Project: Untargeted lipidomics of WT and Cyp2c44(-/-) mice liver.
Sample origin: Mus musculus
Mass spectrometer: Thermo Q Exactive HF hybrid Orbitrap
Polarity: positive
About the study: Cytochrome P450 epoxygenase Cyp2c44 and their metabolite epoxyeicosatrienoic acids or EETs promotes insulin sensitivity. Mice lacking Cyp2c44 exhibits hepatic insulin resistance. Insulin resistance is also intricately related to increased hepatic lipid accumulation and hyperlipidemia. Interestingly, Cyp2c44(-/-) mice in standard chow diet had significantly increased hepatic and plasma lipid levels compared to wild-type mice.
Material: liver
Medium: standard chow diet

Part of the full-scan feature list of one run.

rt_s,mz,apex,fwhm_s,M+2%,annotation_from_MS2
420,447.2869,1.1e7,4,-,
421,812.5434,4.1e7,6,-,
421,447.3075,2.1e7,3,-,C25H44NaO5+
421,810.5279,1.7e7,3,-,
421,860.5424,1.3e7,4,-,
421,790.5602,1.4e8,11,12,
421,830.5559,2.7e7,5,-,
421,850.5959,1.6e7,6,-,
421,450.3783,1.2e7,4,59,
421,846.5553,1.0e7,10,-,
422,864.5757,1.2e7,8,-,
423,574.3841,1.4e8,4,6,C28H58NNaO7P+
423,578.4178,2.9e7,5,8,LPC 22:1; C30H60NO7P [M+H]+
423,590.3581,1.4e7,4,-,
424,552.4016,6.3e8,5,6,
424,780.5192,1.2e7,6,-,
424,401.3410,3.9e7,3,-,
425,788.5454,1.8e8,4,-,
425,464.3857,3.7e7,5,7,C25H55NO4P+
425,858.5866,3.4e7,5,27,
425,772.5507,1.5e7,5,-,
425,874.5816,1.4e7,5,-,
425,748.5134,1.2e7,5,10,
425,772.5136,1.2e7,5,-,
426,814.5608,8.3e7,8,-,
426,838.5608,6.4e7,9,-,
426,854.5556,4.4e7,4,-,
426,796.5134,3.4e7,3,-,
426,816.5751,3.4e7,9,20,
426,798.5656,3.4e7,8,12,C44H81NO9P+
426,782.5347,3.1e7,8,16,
426,824.5815,2.5e7,5,-,C46H83NO9P+
426,798.5279,2.1e7,4,27,
426,796.5509,2.0e7,5,-,
426,820.5486,2.0e7,5,-,C44H80NNaO9P+
426,808.5498,1.5e7,5,-,
426,852.5400,1.5e7,4,-,
426,836.5441,1.4e7,8,-,
426,774.5285,1.3e7,9,15,
426,870.5498,1.2e7,4,-,
426,882.5867,1.1e7,5,-,
426,880.5720,9.8e6,5,-,
427,424.3420,1.3e8,4,3,
427,429.2971,2.7e7,3,-,C25H42NaO4+
427,430.3523,2.0e7,5,-,C24H48NO5+
427,822.5653,1.6e7,4,-,
427,583.4143,1.0e7,4,-,
428,391.2842,5.0e7,5,4,
430,269.2264,1.4e8,4,2,
430,510.3551,1.9e7,4,-,LPE 20:0; C25H52NO7P [M+H]+
432,832.5719,2.9e7,4,17,
433,381.2975,1.0e7,3,-,
433,755.5624,5.4e7,3,22,
433,758.5341,1.8e7,4,12,
433,540.4981,1.0e7,10,7,C33H66NO4+
434,774.5661,3.1e7,4,13,
436,426.3577,8.9e7,4,4,C25H48NO4+
436,363.3023,1.6e7,4,-,
437,405.2998,2.0e7,6,-,
437,312.2898,1.2e7,5,-,C19H38NO2+
440,790.5607,4.6e7,7,13,
440,820.5509,2.8e7,5,-,
440,826.5971,2.1e7,6,13,
440,838.5609,1.7e7,8,-,
440,605.4776,1.4e7,3,-,C37H65O6+
441,269.2263,5.4e7,7,2,
441,852.6128,2.4e7,5,15,
441,788.5459,1.4e7,4,-,
443,884.5453,1.7e8,5,17,
443,774.5655,1.3e8,4,12,
443,385.2733,2.4e7,4,4,C25H37O3+
443,545.3975,1.1e7,3,-,C29H57N2O5S+
444,672.4690,1.7e7,7,-,
445,772.5504,8.6e7,4,-,
445,818.5914,3.7e7,7,14,
445,484.4353,1.8e7,5,6,CAR 22:0; C29H57NO4 [M+H]+
446,798.5654,5.5e7,5,-,C44H81NO9P+
446,796.5503,2.8e7,4,-,
446,816.5761,2.3e7,5,-,
446,656.4740,1.1e7,17,11,
447,640.4791,2.4e7,11,9,
447,810.5660,1.7e7,5,12,
448,454.4613,4.0e7,4,5,C29H60NO2+
448,551.4298,1.4e7,3,-,
448,437.4348,1.3e7,4,-,
448,407.3153,1.3e7,3,-,C25H43O4+
449,774.5658,1.0e8,4,12,
449,638.4636,2.0e7,5,-,
449,524.5029,1.4e7,5,6,C33H66NO3+
450,800.5796,1.9e7,11,-,
450,848.5813,1.4e7,6,-,C48H82NO9P [M+H]+
451,442.3343,1.6e8,4,3,
451,419.3151,1.3e8,9,5,
451,860.5452,2.2e7,4,18,C48H78NO10P [M+H]+
451,886.5600,2.0e7,5,17,
451,838.5589,1.9e7,9,-,
452,624.4843,2.9e7,15,9,C36H66NO7+
452,814.5608,2.2e7,6,-,
453,772.5503,7.6e7,5,-,
453,568.4571,1.4e7,4,7,
455,283.2055,1.3e7,5,-,C20H27O+
455,762.5084,1.2e7,5,-,C43H73NO8P+
455,836.5452,6.7e7,5,-,C46H79NO10P+
455,842.5918,1.6e7,9,-,
456,758.5346,1.1e7,5,12,
457,580.4338,4.5e7,5,8,
458,783.5931,1.9e7,4,22,
459,852.6118,1.8e7,6,-,
459,642.5310,1.1e7,8,11,
460,638.4635,6.4e7,12,-,
460,338.3416,5.3e7,3,-,C22H44NO+
460,802.5402,2.5e7,6,-,PC 38:8; C46H76NO8P [M+H]+
460,802.5961,2.1e7,6,15,
460,643.4189,1.8e7,4,12,
460,668.5464,1.4e7,7,11,
460,666.5308,1.4e7,6,-,
460,786.5652,1.3e7,4,-,
460,492.4170,1.1e7,3,-,C27H59NO4P+
461,822.5656,2.2e8,5,24,C46H80NO9P [M+H]+
461,798.5659,1.6e8,4,21,C44H81NO9P+
461,455.3125,2.2e7,5,-,
461,780.5187,2.0e7,4,-,
461,780.5561,1.4e7,4,17,
461,866.5917,1.4e7,5,25,
462,848.5814,4.1e7,5,-,
462,852.5553,3.9e7,3,17,PC 42:11; C50H78NO8P [M+H]+
462,850.5959,3.5e7,5,-,
462,854.6280,2.3e7,5,16,
462,820.5491,2.2e7,5,-,
462,776.5796,2.1e7,5,12,
462,844.5479,2.0e7,4,-,
463,774.5659,4.3e7,5,-,C42H81NO9P+
463,818.5920,1.7e7,4,16,
463,856.5137,3.6e7,4,15,
463,636.4482,1.2e7,3,-,
464,433.3307,3.6e8,7,5,C27H45O4+
467,682.4603,4.4e7,4,11,
467,647.4230,3.1e7,6,10,
467,445.3308,1.7e7,9,-,C28H45O4+
467,698.4553,1.3e7,4,-,
469,828.5551,7.4e7,5,15,PC 40:9; C48H78NO8P [M+H]+
469,800.5810,2.9e7,4,-,
469,826.5963,2.3e7,5,18,
469,824.5802,1.9e7,7,-,
469,894.6019,1.1e7,4,15,C53H85NO8P+
470,878.5706,5.2e7,3,18,PC 44:12; C52H80NO8P [M+H]+
470,606.4731,2.8e7,6,-,C36H64NO6+
470,608.4880,1.2e7,6,10,
471,832.5134,3.3e7,5,17,PS 40:8; C46H74NO10P [M+H]+
471,778.5392,4.7e7,5,11,PC 36:6; C44H76NO8P [M+H]+
471,838.5603,3.7e7,5,17,
471,541.4604,3.6e7,5,7,C36H61O3+
471,822.5657,3.3e7,6,-,
471,802.5959,2.0e7,9,-,
471,820.5500,1.9e7,4,-,
471,523.4500,1.7e7,5,7,C36H59O2+
471,796.5498,1.4e7,4,-,
472,798.5653,3.8e7,4,-,C44H81NO9P+
472,666.4288,1.5e7,4,10,
473,469.3276,1.0e7,8,6,
474,910.7141,1.7e8,7,22,
474,786.5077,3.2e7,5,13,C45H73NO8P+
474,485.3017,1.3e7,8,9,
474,447.3459,1.9e9,8,5,
474,696.4755,6.8e7,5,12,
474,587.4302,1.4e7,5,-,C36H59O6+
474,566.5500,9.9e6,4,7,C36H72NO3+
475,679.4490,4.9e7,4,11,
475,622.4681,3.6e7,4,-,
475,496.5074,2.2e7,4,7,C32H66NO2+
475,836.5234,1.3e7,4,-,C49H75NO8P+
476,754.5389,5.5e7,7,11,
476,557.4560,2.1e7,4,7,C36H61O4+
476,464.3721,1.6e7,8,6,
476,649.4017,1.5e7,4,12,
477,854.5705,1.9e8,3,17,PC 42:10; C50H80NO8P [M+H]+
478,647.4224,2.2e7,4,11,
478,822.5648,2.1e7,4,-,
478,736.4916,1.3e7,4,-,PE 36:6; C41H70NO8P [M+H]+
478,778.5393,8.7e7,4,-,
479,804.5544,6.2e8,4,15,PC 38:7; C46H78NO8P [M+H]+
479,780.5545,4.6e8,4,13,PC 36:5; C44H78NO8P [M+H]+
479,1584.0952,1.3e7,3,54,
479,772.5504,1.2e7,4,-,
481,638.4992,3.1e7,9,11,C37H68NO7+
481,766.5396,1.0e7,4,-,C43H77NO8P+
481,924.7293,1.0e7,7,23,
482,818.5344,2.7e7,5,16,
482,788.5452,2.0e7,4,-,PG 36:4; C42H75O10P [M+NH4]+
483,830.5702,9.9e8,5,16,
483,812.5235,3.2e7,5,14,C47H75NO8P+
484,461.3615,2.1e8,9,6,
484,900.5603,2.5e7,4,16,PI 38:6; C47H79O13P [M+NH4]+
484,826.5971,1.8e7,5,17,
484,608.4643,1.6e7,4,8,LPC 24:0; C32H66NO7P [M+H]+
484,694.4600,1.2e7,5,12,
485,762.5080,1.9e8,5,12,PE 38:7; C43H72NO8P [M+H]+
485,754.5393,7.2e7,5,-,
485,738.5092,2.3e7,4,12,C41H73NO8P+
485,768.5548,1.4e7,5,12,
486,856.5857,3.2e7,6,16,PC 42:9; C50H82NO8P [M+H]+
487,808.5129,1.2e8,3,12,PS 38:6; C44H74NO10P [M+H]+
487,557.4560,4.2e7,4,8,C36H61O4+
487,834.5286,1.1e7,4,-,
487,774.5662,1.6e7,4,-,C42H81NO9P+
488,788.5238,1.2e8,4,15,C45H75NO8P+
488,792.5550,1.1e8,4,13,C45H79NO8P+
488,675.5442,1.7e7,4,10,SM 32:1;O2; C37H75N2O6P [M+H]+
489,806.5699,8.8e8,5,15,PC 38:6; C46H80NO8P [M+H]+
489,730.5389,1.1e8,5,11,PC 32:2; C40H76NO8P [M+H]+
489,701.5596,5.2e7,5,11,SM 34:2;O2; C39H77N2O6P [M+H]+
489,818.5693,4.4e7,5,12,C47H81NO8P+
491,780.5547,7.7e8,5,-,PC 36:5; C44H78NO8P [M+H]+
491,756.5549,5.9e8,7,12,
491,876.5605,6.7e7,6,14,
491,902.5761,2.5e7,6,17,PI 38:5; C47H81O13P [M+NH4]+
491,1536.0961,2.0e7,5,87,
491,1560.0961,1.2e7,4,-,
492,541.4603,3.3e7,4,8,C36H61O3+
492,523.4496,1.5e7,4,7,C36H59O2+
493,738.5080,3.3e7,5,13,C41H73NO8P+
494,782.5693,9.8e8,5,13,
494,1564.1246,3.2e7,5,40,
495,768.5551,8.7e7,4,11,
495,794.5699,5.1e7,4,14,
495,764.5234,3.9e7,4,14,PE 38:6; C43H74NO8P [M+H]+
495,784.5148,2.5e7,4,11,C42H74NO10P [M+H]+
495,606.4721,1.5e7,4,9,
495,750.5087,1.5e7,4,12,PE 37:6; C42H72NO8P [M+H]+
495,333.2056,1.0e7,7,-,C20H29O4+
496,1588.1268,1.4e7,5,46,
497,201.6384,1.3e7,7,-,
500,806.5704,1.5e9,7,-,
500,832.5850,2.2e8,8,16,PC 40:7; C48H82NO8P [M+H]+
501,744.5545,6.4e7,4,12,
501,770.5709,5.2e7,4,12,
501,730.5411,3.4e7,3,-,
501,740.5231,3.3e7,4,-,PE 36:4; C41H74NO8P [M+H]+
501,792.5551,2.9e7,3,-,
501,738.5079,1.7e7,5,-,
501,689.5599,1.5e7,5,10,
501,858.6007,1.4e7,4,21,PC 42:8; C50H84NO8P [M+H]+
501,794.5698,1.4e7,4,25,
501,680.5258,1.1e7,3,-,DG 40:9; C43H66O5 [M+NH4]+
502,1588.1272,1.2e7,4,-,
502,557.4558,1.1e7,3,-,C36H61O4+
502,630.5096,1.1e7,3,-,DG 36:6; C39H64O5 [M+NH4]+
503,808.5810,4.6e8,10,14,
504,782.5703,1.5e9,6,-,
504,1564.1272,1.5e8,5,50,
504,1590.1417,4.4e7,5,44,
506,732.5544,1.0e8,4,12,
506,1546.0800,2.9e7,4,52,
506,1514.1115,1.8e7,4,-,
507,764.5229,1.3e8,4,-,PE 38:6; C43H74NO8P [M+H]+
507,820.5851,6.1e7,4,14,C47H83NO8P+
507,1540.1268,4.3e7,4,81,
507,790.5379,3.6e7,8,14,PE 40:7; C45H76NO8P [M+H]+
507,1528.0329,1.1e7,4,42,
507,656.5247,9.8e6,3,10,DG 38:7; C41H66O5 [M+NH4]+
508,1522.0797,3.0e7,7,-,
509,1516.1275,2.1e8,5,48,
510,758.5703,1.1e9,8,12,PC 34:2; C42H80NO8P [M+H]+
510,703.5752,5.1e7,6,11,
513,808.5853,7.1e7,5,-,
513,1524.0896,1.5e7,9,42,
513,904.5915,1.3e7,7,-,
514,784.5857,5.3e8,4,13,
514,682.5408,7.0e7,5,11,DG 40:8; C43H68O5 [M+NH4]+
514,1568.1559,1.4e7,5,46,
514,632.5250,1.4e7,9,-,DG 36:5; C39H66O5 [M+NH4]+
514,796.5850,8.6e7,3,-,C45H83NO8P+
514,740.5233,6.9e7,3,-,PE 36:4; C41H74NO8P [M+H]+
514,766.5384,5.6e7,5,-,
514,860.6168,2.2e7,5,-,
514,812.5441,1.3e7,3,12,
514,766.5749,1.0e7,3,-,
515,753.6143,4.3e7,4,12,
516,746.5701,2.7e7,5,11,
517,834.6016,1.5e9,5,16,PC 40:6; C48H84NO8P [M+H]+
517,768.5909,4.3e7,5,27,PC O-36:4; C44H82NO7P [M+H]+
517,794.6065,3.4e7,5,-,PC O-38:5; C46H84NO7P [M+H]+
517,208.6462,1.2e7,5,-,
518,716.5231,1.3e8,4,10,
518,541.4603,7.3e7,4,8,C36H61O3+
518,742.5388,4.7e7,5,13,C39H78NNaO8P+
518,705.5912,1.9e7,4,11,
518,1550.1109,1.5e7,5,-,
519,772.5860,2.5e8,4,13,
519,684.5567,6.0e7,2,14,DG 40:7; C43H70O5 [M+NH4]+
519,523.4498,3.1e7,4,8,C36H59O2+
519,798.6014,2.8e7,5,13,C45H85NO8P+
519,820.5858,1.7e7,3,-,
519,854.6270,1.5e7,3,-,
519,828.6130,1.5e7,4,11,C46H87NO9P+
519,717.5895,1.4e7,3,18,
519,906.6073,1.0e7,3,-,PI 38:3; C47H85O13P [M+NH4]+
519,837.6158,1.0e8,6,7,
519,658.5409,8.7e7,4,11,DG 38:6; C41H68O5 [M+NH4]+
519,744.5908,2.1e7,4,-,
519,1526.1117,1.3e7,4,41,
519,768.5518,1.1e7,4,12,
519,848.6165,1.0e7,4,-,C49H87NO8P+
520,810.6018,1.4e9,5,15,
520,202.6461,9.9e6,5,-,
521,680.4808,8.8e7,5,11,
521,663.4540,5.2e7,5,12,
521,1473.0435,1.6e7,4,54,
522,1570.1745,7.1e7,4,-,
522,1342.9236,1.3e7,4,45,
522,1423.0278,1.2e7,4,-,
523,760.5862,8.0e8,5,12,
523,734.5702,1.6e8,5,11,
523,1520.1591,8.6e7,4,48,
523,1494.1436,3.4e7,4,42,
523,1552.1274,2.4e7,4,-,
523,608.5243,1.2e7,9,-,
524,792.5541,9.0e7,5,15,PE 40:6; C45H78NO8P [M+H]+
524,1546.1744,7.5e7,4,49,
525,1572.1890,8.9e7,4,50,
525,634.5408,6.1e7,5,10,
525,1578.1422,1.9e7,4,-,
527,786.6017,1.3e9,5,13,
528,684.5567,8.6e7,4,-,DG 40:7; C43H70O5 [M+NH4]+
528,1554.1432,3.0e7,4,48,
528,538.5182,2.2e7,5,7,Cer 34:1;O2; C34H67NO3 [M+H]+
528,836.6170,1.7e7,4,-,
528,768.5551,2.6e8,5,-,
528,731.6069,9.2e7,5,-,SM 36:1;O2; C41H83N2O6P [M+H]+
528,658.5409,6.8e7,5,-,DG 38:6; C41H68O5 [M+NH4]+
528,1536.0964,3.2e7,4,52,
528,1580.1558,1.6e7,8,55,
529,812.6171,5.2e8,5,15,PC 38:3; C46H86NO8P [M+H]+
529,824.6164,6.7e7,4,-,C47H87NO8P+
530,718.5390,2.7e7,4,11,C39H77NO8P+
530,776.5598,1.1e7,4,-,C45H79NO7P+
531,774.6015,1.1e8,4,13,
531,862.6330,9.3e7,4,-,PC 42:6; C50H88NO8P [M+H]+
531,748.5854,3.1e7,4,13,PC 33:0; C41H82NO8P [M+H]+
531,1512.0964,1.8e7,4,61,
531,622.5410,1.3e7,4,9,DG 35:3; C38H68O5 [M+NH4]+
531,596.5245,1.1e7,4,9,DG 33:2; C36H66O5 [M+NH4]+
532,744.5550,2.1e8,5,11,
532,796.6224,3.6e7,5,12,
532,718.5754,3.0e7,4,-,
532,1488.0957,1.7e7,4,39,
533,800.6173,2.0e8,4,14,C45H87NO8P+
533,746.6054,1.3e8,3,11,
533,686.5724,7.3e7,4,12,DG 40:6; C43H72O5 [M+NH4]+
533,733.6226,2.7e7,4,11,SM 36:0;O2; C41H85N2O6P [M+H]+
533,771.6372,1.1e7,5,-,
533,660.5566,2.3e8,4,12,DG 38:5; C41H70O5 [M+NH4]+
533,634.5410,2.2e8,4,-,
533,720.5909,1.4e8,3,13,PC O-32:0; C40H82NO7P [M+H]+
533,770.5700,9.2e7,4,13,
533,745.6219,4.3e7,4,-,
533,782.5702,3.3e7,4,17,
533,778.5755,2.0e7,4,24,
533,301.2159,1.6e7,4,-,C20H29O2+
533,856.6437,1.2e7,3,15,
534,838.6330,2.2e8,4,-,
534,752.5599,7.3e7,4,15,
534,820.5860,3.2e7,3,24,C47H83NO8P+
534,772.6224,3.1e7,4,-,PC O-36:2; C44H86NO7P [M+H]+
534,574.4825,2.6e7,4,-,
534,826.6326,2.3e7,4,-,
534,1162.9932,1.1e7,3,32,
535,541.4605,1.7e8,5,8,C36H61O3+
535,523.4499,8.1e7,5,8,C36H59O2+
535,712.5884,1.4e7,7,12,DG 42:7; C45H74O5 [M+NH4]+
535,267.2105,1.2e7,6,-,C20H27+
536,788.6175,1.2e9,4,14,
536,584.5246,3.8e7,4,9,DG 32:1; C35H66O5 [M+NH4]+
537,762.6019,3.3e8,4,12,PC 34:0; C42H84NO8P [M+H]+
537,1576.2221,2.1e7,4,47,
537,1550.2072,1.2e7,3,46,
537,601.5184,1.6e7,5,11,C39H70O5 [M+H-H2O]+
537,619.5297,1.3e7,4,11,
538,636.5566,1.1e9,4,10,DG 36:3; C39H70O5 [M+NH4]+
538,610.5411,1.1e9,5,9,
538,814.6327,2.9e8,6,15,PC 38:2; C46H88NO8P [M+H]+
538,337.2733,4.1e7,4,-,
538,1229.0604,3.1e7,3,37,
538,313.2732,2.7e7,4,-,
538,1203.0459,2.4e7,3,35,
538,575.5028,2.1e7,5,11,C37H67O4+
538,339.2888,1.9e7,4,-,
538,1255.0754,1.3e7,3,42,
539,811.6696,1.7e8,5,15,SM 42:3;O2; C47H91N2O6P [M+H]+
539,848.6540,1.4e7,4,-,
540,785.6543,3.6e8,6,13,SM 40:2;O2; C45H89N2O6P [M+H]+
540,796.5858,3.3e7,4,-,C45H83NO8P+
541,759.6387,5.2e8,4,12,SM 38:1;O2; C43H87N2O6P [M+H]+
541,840.6485,5.0e7,4,-,
542,746.5709,9.2e7,4,13,
542,804.5913,1.6e7,5,-,C47H83NO7P+
542,712.5885,1.3e7,5,-,DG 42:7; C45H74O5 [M+NH4]+
542,720.5551,1.0e7,4,9,C39H79NO8P+
542,686.5728,1.9e8,4,-,DG 40:6; C43H72O5 [M+NH4]+
542,285.2211,1.1e8,5,2,C20H29O+
